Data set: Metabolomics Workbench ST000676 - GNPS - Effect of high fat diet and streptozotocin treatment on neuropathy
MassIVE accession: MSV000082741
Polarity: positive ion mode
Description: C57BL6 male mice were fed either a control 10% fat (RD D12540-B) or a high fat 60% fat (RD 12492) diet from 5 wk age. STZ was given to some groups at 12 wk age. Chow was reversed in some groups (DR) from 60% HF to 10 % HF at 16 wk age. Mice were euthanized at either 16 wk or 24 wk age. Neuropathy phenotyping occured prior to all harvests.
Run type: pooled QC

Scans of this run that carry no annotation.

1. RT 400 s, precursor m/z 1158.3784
strong (>30%): 760.585 761.589 762.584
medium (5-30%): 184.072
weak (<5%): 1158.372

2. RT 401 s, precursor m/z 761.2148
strong (>30%): 184.073
medium (5-30%): 125.000 185.075 759.163
weak (<5%): 86.098 184.961 496.339 497.343 758.162

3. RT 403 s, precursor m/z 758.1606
strong (>30%): 184.073
weak (<5%): 124.999 185.077

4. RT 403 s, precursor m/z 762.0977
strong (>30%): 184.072 185.075
medium (5-30%): 124.999
weak (<5%): 86.097 186.076 759.162

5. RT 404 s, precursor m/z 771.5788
strong (>30%): 184.073 760.586
medium (5-30%): 185.076 599.502 723.495
weak (<5%): 577.520 761.593 762.591 769.161

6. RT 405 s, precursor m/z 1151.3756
strong (>30%): 760.586 782.568
medium (5-30%): 184.073 723.491 761.592 783.571 1151.362
weak (<5%): 599.500 724.522 761.553

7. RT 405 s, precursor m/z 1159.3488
strong (>30%): 760.592 1159.336
medium (5-30%): 184.076 761.584 763.606 798.592 834.591
weak (<5%): 198.088 761.544 761.611 762.571 779.545 782.592 786.602

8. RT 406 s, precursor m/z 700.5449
strong (>30%): 337.274 364.262 559.509
medium (5-30%): 460.283
weak (<5%): 266.285 279.269 313.274 682.520

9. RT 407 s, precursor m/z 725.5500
strong (>30%): 361.274 362.277 364.260 365.265 584.513
medium (5-30%): 484.281 485.288 707.525
weak (<5%): 203.178 266.284 269.225 270.230 279.268 280.273 583.512 723.212

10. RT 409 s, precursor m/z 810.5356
strong (>30%): 184.072 808.018
medium (5-30%): 124.999 184.857 184.965 185.065 185.168 524.372
weak (<5%): 86.097 166.062 506.359 526.329 627.533

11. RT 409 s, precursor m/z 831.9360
strong (>30%): 649.517 773.507 810.599 811.604
medium (5-30%): 184.072 786.602 812.610
weak (<5%): 185.078 341.307 489.242 627.541 649.480 787.598 829.964

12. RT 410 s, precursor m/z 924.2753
strong (>30%): 924.274
medium (5-30%): 281.052 341.020 355.070 371.099 429.093 445.122 889.226
weak (<5%): 223.067 415.032 503.110 667.157 786.601 810.586 810.603 811.599 864.506 889.248

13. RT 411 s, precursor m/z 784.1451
strong (>30%): 184.072
medium (5-30%): 185.078
weak (<5%): 86.101 125.001 186.081 760.591

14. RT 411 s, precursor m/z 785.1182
strong (>30%): 184.072
medium (5-30%): 185.077
weak (<5%): 124.999 760.603 761.551 761.589 782.585 783.566 783.586

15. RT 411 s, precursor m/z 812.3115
strong (>30%): 184.073 185.076
medium (5-30%): 125.000 186.077 810.015
weak (<5%): 86.097

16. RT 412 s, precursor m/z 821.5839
strong (>30%): 810.601
medium (5-30%): 184.072 649.523 773.513 811.610
weak (<5%): 185.076 652.538 812.610 814.626

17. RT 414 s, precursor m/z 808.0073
strong (>30%): 184.073 786.602 787.605 788.603
medium (5-30%): 625.517 749.509
weak (<5%): 185.076 603.534

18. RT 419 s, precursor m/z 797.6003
strong (>30%): 184.073 608.569 786.601
medium (5-30%): 185.075 607.571 614.522 625.514 628.539 738.515 749.514 780.584
weak (<5%): 146.980 592.535 795.076

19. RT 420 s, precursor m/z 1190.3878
strong (>30%): 786.604 808.585 1190.379
medium (5-30%): 184.073 774.599 775.597 787.606 796.599 809.581 812.620 834.595
weak (<5%): 749.527 782.563 798.635 809.608 810.579 810.609 832.575

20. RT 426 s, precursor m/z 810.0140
strong (>30%): 184.073
medium (5-30%): 626.521 750.527 784.584 785.576 785.604
weak (<5%): 125.000 579.548 601.534 651.537 775.532 781.645 782.617 783.558 786.599 787.593 806.560 808.042

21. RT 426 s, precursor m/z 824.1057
strong (>30%): 184.073 812.616 813.621
medium (5-30%): 651.533 652.539 775.524 776.529 824.105
weak (<5%): 125.000 185.076 814.618

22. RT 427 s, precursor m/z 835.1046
strong (>30%): 651.532 652.534 775.524 776.526 835.102
medium (5-30%): 146.981 184.074 629.544 630.558 812.622 813.613 814.632
weak (<5%): 747.621 815.636

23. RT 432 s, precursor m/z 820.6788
strong (>30%): 762.602
medium (5-30%): 184.073

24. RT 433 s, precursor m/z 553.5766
strong (>30%): 264.268 265.272 535.528
medium (5-30%): 252.268 253.271 282.279 283.282 505.519 517.518
weak (<5%): 270.277 533.827

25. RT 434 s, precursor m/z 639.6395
strong (>30%): 639.646
medium (5-30%): 88.112 534.525 552.540 622.309
weak (<5%): 264.268 283.256 283.268 311.289 453.126 454.125 510.179 516.511 621.334 622.341 637.615

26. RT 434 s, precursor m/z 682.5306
strong (>30%): 337.277 647.515 665.509
medium (5-30%): 203.183 284.316 293.227 293.252 297.281 311.234 311.292 337.251 339.279 361.278 369.361 385.275 385.295 665.541 680.437

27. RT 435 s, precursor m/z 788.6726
strong (>30%): 184.072
medium (5-30%): 124.999 184.857 184.961 185.168 524.373 786.107
weak (<5%): 86.097 185.066 504.347 506.362 605.552

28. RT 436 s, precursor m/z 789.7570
strong (>30%): 184.073 185.076
medium (5-30%): 125.000 184.962 525.375 787.105
weak (<5%): 86.098 184.856 524.370 606.555

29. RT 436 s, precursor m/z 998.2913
strong (>30%): 998.296
medium (5-30%): 281.052 355.071 371.101 429.089 445.122 503.107 963.252
weak (<5%): 221.087 223.064 267.001 297.084 341.020 415.037 519.143 593.167 725.177

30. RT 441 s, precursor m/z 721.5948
strong (>30%): 580.538
medium (5-30%): 579.535

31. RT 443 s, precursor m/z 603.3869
strong (>30%): 369.353
medium (5-30%): 370.364

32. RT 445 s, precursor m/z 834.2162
strong (>30%): 184.074 834.221
medium (5-30%): 355.073 371.104 429.087 445.124 650.590 651.588 774.572 775.583 776.622 807.636
weak (<5%): 223.063 281.052 341.019 651.527 807.588 808.572

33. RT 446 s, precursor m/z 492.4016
strong (>30%): 102.129
medium (5-30%): 149.019 369.016 391.298 457.294
weak (<5%): 113.136 149.032 391.275

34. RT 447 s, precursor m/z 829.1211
strong (>30%): 821.649
medium (5-30%): 184.073 638.587 653.562 762.572 777.544 795.643 796.649 814.627 820.605 822.651
weak (<5%): 646.503 736.552 762.592 762.609 770.488 796.620 797.655

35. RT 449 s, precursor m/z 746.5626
strong (>30%): 605.555
medium (5-30%): 184.074
weak (<5%): 427.252 729.436

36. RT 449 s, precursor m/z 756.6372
strong (>30%): 576.574 615.569 738.624 756.628
medium (5-30%): 184.073 236.236 264.270 558.562
weak (<5%): 546.564 560.579 594.588

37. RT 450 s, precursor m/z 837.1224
strong (>30%): 653.549 654.559 777.540 778.546
medium (5-30%): 146.982 184.074 631.566 632.570 837.120
weak (<5%): 465.241 777.621 833.958

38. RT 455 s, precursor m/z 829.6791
strong (>30%): 184.073
medium (5-30%): 185.075 646.493 770.490 821.650 822.665
weak (<5%): 770.575 827.005 827.045

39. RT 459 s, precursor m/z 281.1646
strong (>30%): 149.022 150.026 151.028
medium (5-30%): 206.088 207.091 281.166
weak (<5%): 121.026 122.030 123.032 205.086

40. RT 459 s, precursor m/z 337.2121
strong (>30%): 59.063 337.216
medium (5-30%): 279.094
weak (<5%): 236.137

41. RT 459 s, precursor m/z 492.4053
strong (>30%): 102.128 492.409
medium (5-30%): 149.028 167.035 391.285
weak (<5%): 149.016 391.305 411.094

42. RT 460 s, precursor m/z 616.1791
strong (>30%): 616.177
medium (5-30%): 557.164
weak (<5%): 498.158 614.231

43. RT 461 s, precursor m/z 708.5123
strong (>30%): 663.455 708.516
medium (5-30%): 495.270 551.326 567.563 593.543 607.391 667.255
weak (<5%): 369.343 430.242 495.248 551.364 565.566 593.496 593.518 648.177 661.319 667.226

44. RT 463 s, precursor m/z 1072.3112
strong (>30%): 1072.313
medium (5-30%): 355.071 371.100 429.088 445.120 1037.268
weak (<5%): 221.085 223.062 266.998 281.050 297.082 341.018 415.037 503.109 519.142 577.129 799.177 1021.237

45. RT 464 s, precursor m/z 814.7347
strong (>30%): 184.072 185.075
medium (5-30%): 796.678 812.087
weak (<5%): 124.999

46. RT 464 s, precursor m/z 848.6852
strong (>30%): 790.634
medium (5-30%): 184.073
weak (<5%): 789.577

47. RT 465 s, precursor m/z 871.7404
strong (>30%): 813.685
medium (5-30%): 184.073 871.740

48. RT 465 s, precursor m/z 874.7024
strong (>30%): 816.651 874.693
medium (5-30%): 184.073 787.669

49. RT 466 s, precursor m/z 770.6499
strong (>30%): 752.642 770.642
medium (5-30%): 184.072 250.254 572.583 590.589
weak (<5%): 236.235 268.264 497.393 572.553 608.592 629.583

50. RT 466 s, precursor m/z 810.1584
strong (>30%): 626.583 627.592 750.574 751.575
medium (5-30%): 184.072 810.154

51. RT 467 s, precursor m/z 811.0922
strong (>30%): 627.587 751.577
medium (5-30%): 184.072 626.580 750.568 752.580
weak (<5%): 628.591 787.662

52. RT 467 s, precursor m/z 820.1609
strong (>30%): 820.151
medium (5-30%): 184.073 636.632 760.594
weak (<5%): 185.077 186.078 301.139 612.610 679.643 732.596 761.560 761.627 762.581 762.604 762.618 790.632 804.537 809.665

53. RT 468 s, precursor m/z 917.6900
strong (>30%): 835.666
medium (5-30%): 776.590 816.648
weak (<5%): 184.074 652.604

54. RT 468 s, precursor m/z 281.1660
strong (>30%): 149.022 150.026 151.028
medium (5-30%): 206.089 207.092 281.165
weak (<5%): 121.029 122.030 123.033 205.085

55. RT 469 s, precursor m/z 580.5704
strong (>30%): 301.141 302.145 562.554
medium (5-30%): 250.256 264.270 369.353 544.572
weak (<5%): 252.269 282.285 292.298 298.305 310.315 532.545 544.529 563.545 563.590

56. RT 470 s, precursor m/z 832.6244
strong (>30%): 652.625 670.634 691.603
medium (5-30%): 184.071 634.624 649.513 773.509
weak (<5%): 282.277 774.648

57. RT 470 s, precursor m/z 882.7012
strong (>30%): 824.657
medium (5-30%): 184.071
weak (<5%): 781.588 823.561 824.545 824.575

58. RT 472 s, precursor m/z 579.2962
strong (>30%): 301.141
medium (5-30%): 579.293

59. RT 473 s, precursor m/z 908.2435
strong (>30%): 908.242
medium (5-30%): 355.069 371.101 429.088 445.118
weak (<5%): 207.033 223.061 266.996 281.050 297.087 341.016 503.115 519.140 521.115 823.678 826.552 826.585 850.663

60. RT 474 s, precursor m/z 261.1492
strong (>30%): 98.973 158.993 159.996 160.013 160.037
medium (5-30%): 99.973 111.042 139.995 159.001 187.149 201.081
